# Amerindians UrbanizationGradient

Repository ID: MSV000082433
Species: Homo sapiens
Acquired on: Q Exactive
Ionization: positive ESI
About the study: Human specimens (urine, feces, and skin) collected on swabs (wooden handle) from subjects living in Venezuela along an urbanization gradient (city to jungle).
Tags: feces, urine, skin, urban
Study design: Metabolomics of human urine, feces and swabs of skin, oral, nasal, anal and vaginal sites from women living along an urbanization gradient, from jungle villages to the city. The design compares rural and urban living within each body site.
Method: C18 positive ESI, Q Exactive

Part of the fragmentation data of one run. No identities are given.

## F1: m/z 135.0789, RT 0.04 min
# m/e,Height
93.0448,1.000
94.0526,0.769
135.0792,0.628
84.0320,0.110
107.0855,0.040
95.0605,0.032
83.0241,0.032
56.0374,0.021
79.0545,0.018
95.0557,0.017
93.0700,0.017
109.0398,0.012
68.0373,0.012
81.0449,0.010

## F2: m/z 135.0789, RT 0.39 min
# m/e,Height
93.0448,1.000
94.0526,0.812
135.0791,0.603
84.0319,0.116
83.0241,0.029
95.0604,0.027
56.0374,0.021
95.0557,0.020
107.0855,0.015
68.0372,0.013
81.0449,0.011
109.0397,0.011

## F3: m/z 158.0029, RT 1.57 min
# m/e,Height
125.0025,1.000
97.0076,0.423
106.9920,0.396
128.9508,0.273
55.9349,0.241
146.9614,0.185
97.0648,0.159
135.9454,0.115
56.9653,0.103
153.9559,0.097
125.9611,0.085
90.9477,0.062
69.0702,0.058
72.9374,0.057
78.9972,0.057
88.9685,0.055
55.0548,0.042
107.9504,0.039
111.9682,0.036
97.1011,0.032
84.9598,0.030
83.0857,0.029
95.0856,0.028
112.0756,0.027
129.9789,0.024
116.0019,0.024
97.9913,0.021
73.9453,0.013

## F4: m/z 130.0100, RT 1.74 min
# m/e,Height
87.0041,1.000
113.9637,0.358
97.0076,0.231
96.0093,0.130
88.9526,0.129
120.0238,0.067
86.0065,0.060
77.9987,0.058
74.0966,0.047
84.0445,0.045
128.0620,0.044
86.0258,0.040
95.0311,0.034
57.0704,0.032
106.9631,0.032
111.9685,0.028
79.0182,0.026
84.0810,0.025
83.0856,0.024
71.9296,0.022
78.9972,0.021
103.0540,0.021
88.1121,0.021
55.0547,0.020
70.9421,0.020
125.9613,0.020
56.0500,0.012
70.0657,0.012

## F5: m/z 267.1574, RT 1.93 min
# m/e,Height
267.1564,1.000
136.0618,0.111
220.9051,0.108
209.1177,0.095
121.1011,0.085
245.0707,0.084
95.0854,0.073
125.0959,0.066
84.9598,0.065
207.1364,0.062
251.8839,0.059
109.0648,0.059
89.0603,0.058
231.1394,0.055
109.1013,0.051
71.0496,0.047
77.9926,0.042
52.0462,0.038

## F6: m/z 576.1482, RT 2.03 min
# m/e,Height
279.0905,1.000
204.0438,0.484
124.0872,0.224
371.0698,0.181
156.0116,0.150
353.0595,0.143
280.0948,0.090
108.0443,0.085
298.0641,0.052
213.1129,0.025
205.0468,0.018
458.1285,0.017
335.0487,0.017
405.9635,0.016
110.0600,0.014
174.0220,0.014
451.7168,0.014
63.0621,0.014
216.2624,0.013
165.1539,0.012
92.9448,0.011

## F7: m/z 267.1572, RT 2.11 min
# m/e,Height
267.1565,1.000
220.9063,0.140
84.9596,0.123
136.0615,0.120
209.1173,0.115
107.0856,0.107
57.0702,0.101
99.0443,0.091
249.1485,0.090
85.0650,0.075
121.1004,0.074
125.0603,0.072
189.1280,0.071
97.0648,0.069
68.9451,0.062
105.0694,0.062
149.0969,0.061
173.0961,0.059
119.0859,0.057
81.0704,0.054
83.0496,0.050

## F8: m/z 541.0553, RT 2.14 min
# m/e,Height
156.0113,1.000
271.0314,0.582
108.0443,0.161
92.0494,0.078
116.0276,0.038
272.0338,0.024
157.0150,0.024
68.0498,0.014
110.0599,0.012

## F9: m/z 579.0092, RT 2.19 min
# m/e,Height
345.0003,1.000
308.9872,0.699
363.0117,0.257
579.0070,0.151
485.2960,0.071
271.0318,0.061
388.0174,0.050
348.8168,0.046
169.9418,0.044
295.1988,0.044
203.0378,0.041

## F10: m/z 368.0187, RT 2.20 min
# m/e,Height
345.0002,1.000
363.0105,0.285
326.9891,0.116
290.0105,0.040
91.9280,0.039
346.0020,0.030
272.0012,0.028
368.0191,0.027
146.1020,0.027
283.2161,0.026
168.0302,0.024

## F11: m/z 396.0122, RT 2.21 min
# m/e,Height
345.0002,1.000
363.0102,0.210
326.9874,0.135
290.0113,0.055
272.0013,0.033
372.9958,0.031
346.0033,0.023
140.0686,0.016
314.0095,0.015
228.8902,0.014

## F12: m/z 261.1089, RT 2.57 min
# m/e,Height
261.1095,1.000
90.9767,0.469
219.0994,0.417
172.9527,0.186
237.9088,0.175
149.0233,0.077
242.2109,0.045
73.0151,0.035
60.0027,0.034
